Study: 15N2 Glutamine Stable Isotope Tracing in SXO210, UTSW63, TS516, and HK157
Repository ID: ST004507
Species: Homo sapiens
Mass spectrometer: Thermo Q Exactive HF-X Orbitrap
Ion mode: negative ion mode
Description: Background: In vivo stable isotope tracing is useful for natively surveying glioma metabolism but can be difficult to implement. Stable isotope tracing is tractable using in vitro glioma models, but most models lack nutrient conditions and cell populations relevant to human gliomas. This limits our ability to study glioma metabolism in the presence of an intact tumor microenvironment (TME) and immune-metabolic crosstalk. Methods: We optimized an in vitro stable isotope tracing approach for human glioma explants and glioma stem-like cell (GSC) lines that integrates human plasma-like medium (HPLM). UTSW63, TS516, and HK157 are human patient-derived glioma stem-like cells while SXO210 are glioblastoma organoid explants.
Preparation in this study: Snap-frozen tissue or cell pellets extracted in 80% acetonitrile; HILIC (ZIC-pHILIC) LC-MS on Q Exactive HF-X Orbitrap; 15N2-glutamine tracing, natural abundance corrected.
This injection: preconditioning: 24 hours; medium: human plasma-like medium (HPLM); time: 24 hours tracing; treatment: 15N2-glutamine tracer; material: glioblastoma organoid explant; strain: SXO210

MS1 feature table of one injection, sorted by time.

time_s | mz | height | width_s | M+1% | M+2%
593 | 129.038 | 3.9e4 | 8 | - | -
594 | 165.057 | 4.6e5 | 3 | - | -
594 | 150.002 | 6.5e4 | 67 | - | -
594 | 112.015 | 5.0e4 | 26 | - | -
594 | 101.042 | 3.8e4 | 45 | - | -
596 | 165.028 | 2.9e5 | 12 | - | -
596 | 165.006 | 2.7e5 | 7 | - | -
596 | 165.031 | 2.5e5 | 12 | - | -
596 | 165.036 | 2.2e5 | 5 | - | -
596 | 127.015 | 1.9e5 | 83 | - | -
596 | 94.995 | 1.3e5 | 23 | - | -
596 | 127.897 | 1.0e5 | 6 | - | -
596 | 139.938 | 6.2e4 | 12 | - | -
596 | 212.835 | 6.0e4 | 13 | - | -
596 | 97.029 | 5.6e4 | 16 | - | -
596 | 318.921 | 4.4e4 | 29 | - | -
596 | 291.083 | 3.9e4 | 28 | - | -
597 | 146.025 | 1.9e5 | 77 | - | -
597 | 77.040 | 1.9e5 | 8 | - | -
597 | 76.970 | 1.6e5 | 16 | - | -
597 | 141.019 | 8.7e4 | 12 | - | -
597 | 182.997 | 5.8e4 | 13 | - | -
597 | 127.003 | 5.6e4 | 64 | - | -
597 | 99.045 | 5.0e4 | 15 | - | -
597 | 282.957 | 3.9e4 | 26 | - | -
598 | 165.033 | 1.6e5 | 8 | - | -
598 | 237.124 | 4.8e4 | 96 | - | -
598 | 180.088 | 4.3e4 | 10 | - | -
599 | 152.986 | 9.8e4 | 9 | - | -
599 | 236.918 | 8.1e4 | 24 | - | -
599 | 121.038 | 6.8e4 | 7 | - | -
599 | 163.040 | 3.9e4 | 27 | - | -
600 | 155.037 | 5.8e4 | 22 | - | -
600 | 156.912 | 5.0e4 | 40 | - | -
601 | 99.009 | 1.4e5 | 24 | - | -
601 | 337.898 | 6.0e4 | 14 | - | -
601 | 174.040 | 4.5e4 | 13 | - | -
601 | 141.056 | 4.4e4 | 20 | - | -
602 | 164.981 | 5.8e5 | 12 | - | -
602 | 130.041 | 5.5e4 | 8 | - | -
